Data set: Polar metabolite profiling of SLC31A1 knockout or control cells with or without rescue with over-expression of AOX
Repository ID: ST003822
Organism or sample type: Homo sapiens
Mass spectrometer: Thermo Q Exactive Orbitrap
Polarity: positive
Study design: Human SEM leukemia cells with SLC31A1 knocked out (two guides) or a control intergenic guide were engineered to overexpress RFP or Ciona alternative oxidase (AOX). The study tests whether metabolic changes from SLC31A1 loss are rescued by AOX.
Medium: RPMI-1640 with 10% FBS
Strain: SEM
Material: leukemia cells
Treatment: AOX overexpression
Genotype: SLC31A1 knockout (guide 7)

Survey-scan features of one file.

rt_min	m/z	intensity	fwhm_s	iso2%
9.13	480.115	6.3e4	15	-
9.13	298.053	5.8e4	9	-
9.13	182.045	5.2e4	7	-
9.15	289.053	2.5e5	36	-
9.15	329.047	2.3e5	16	-
9.15	144.066	2.1e5	24	-
9.15	389.070	1.4e5	21	-
9.15	424.107	1.4e5	15	-
9.15	410.072	1.3e5	34	-
9.15	277.074	1.1e5	24	-
9.15	259.042	1.0e5	10	-
9.15	427.098	9.6e4	22	-
9.15	361.075	9.3e4	21	-
9.15	617.108	7.3e4	13	-
9.15	120.044	6.8e4	9	-
9.15	139.039	6.4e4	15	-
9.15	272.076	5.8e4	10	-
9.15	172.116	5.3e4	30	-
9.18	316.063	2.6e5	12	-
9.18	473.118	1.2e5	12	-
9.18	267.097	1.1e5	12	-
9.18	412.088	8.4e4	15	-
9.18	491.101	7.5e4	16	-
9.18	417.043	7.2e4	12	-
9.18	298.039	6.4e4	12	-
9.18	297.060	6.1e4	10	-
9.20	345.042	2.5e5	13	-
9.20	449.089	2.1e5	21	-
9.20	317.047	1.4e5	15	-
9.20	666.129	1.2e5	9	-
9.20	305.086	1.1e5	30	-
9.20	185.056	1.0e5	13	-
9.20	127.039	1.0e5	15	-
9.20	358.097	9.7e4	13	-
9.20	429.062	9.6e4	25	-
9.20	414.104	9.0e4	24	-
9.20	386.128	7.4e4	25	-
9.20	229.082	6.9e4	7	-
9.20	396.093	6.1e4	9	-
9.20	309.059	5.9e4	18	-
9.20	352.123	5.2e4	15	-
9.23	180.087	3.1e5	19	-
9.23	407.080	2.1e5	16	-
9.23	537.042	2.0e5	22	-
9.23	569.144	1.4e5	21	-
9.23	290.098	1.1e5	13	-
9.23	304.065	1.0e5	45	-
9.23	447.111	8.9e4	18	-
9.23	486.144	8.6e4	21	-
9.23	181.097	5.7e4	18	-
9.23	369.052	5.2e4	16	-
9.23	643.088	4.8e4	13	-
9.23	412.107	4.7e4	15	-
9.25	361.182	2.5e5	15	-
9.25	365.069	1.2e5	22	-
9.25	359.059	1.0e5	28	-
9.28	302.097	6.3e4	15	-
9.30	347.096	2.4e5	24	-
9.30	173.201	1.9e5	574	-
9.30	494.150	1.6e5	10	-
9.30	167.154	1.4e5	45	-
9.30	148.047	1.0e5	10	-
9.30	130.058	8.4e4	10	-
9.30	412.040	8.1e4	9	-
9.30	470.112	8.1e4	18	-
9.30	166.097	7.7e4	40	-
9.30	358.071	7.4e4	21	-
9.30	184.181	5.4e4	18	-
9.33	148.110	2.1e5	13	-
9.33	88.112	1.7e5	12	-
9.33	507.113	1.7e5	10	-
9.33	554.132	1.3e5	13	-
9.33	130.033	8.7e4	4	-
9.33	227.114	7.7e4	9	-
9.33	170.118	7.3e4	10	-
9.33	510.145	6.4e4	10	-
9.35	172.060	2.5e5	21	-
9.35	130.090	2.0e5	12	-
9.35	107.065	1.2e5	12	-
9.35	226.038	1.1e5	12	-
9.35	332.077	8.9e4	13	-
9.35	346.061	8.7e4	21	-
9.35	371.041	8.6e4	13	-
9.35	512.124	8.4e4	12	-
9.35	130.065	8.1e4	7	-
9.35	73.065	6.9e4	10	-
9.35	323.107	6.8e4	19	-
9.35	421.334	6.8e4	67	-
9.35	79.043	6.4e4	12	-
9.35	452.320	5.6e4	12	-
9.35	245.113	5.1e4	19	-
9.38	153.071	2.0e5	12	-
9.38	85.028	1.8e5	15	-
9.38	364.123	1.8e5	40	-
9.38	295.112	1.7e5	10	-
9.38	89.055	1.7e5	12	-
9.38	317.082	1.5e5	9	-
9.38	556.148	1.3e5	21	-
9.38	177.090	1.0e5	9	-
9.38	80.049	9.7e4	16	-
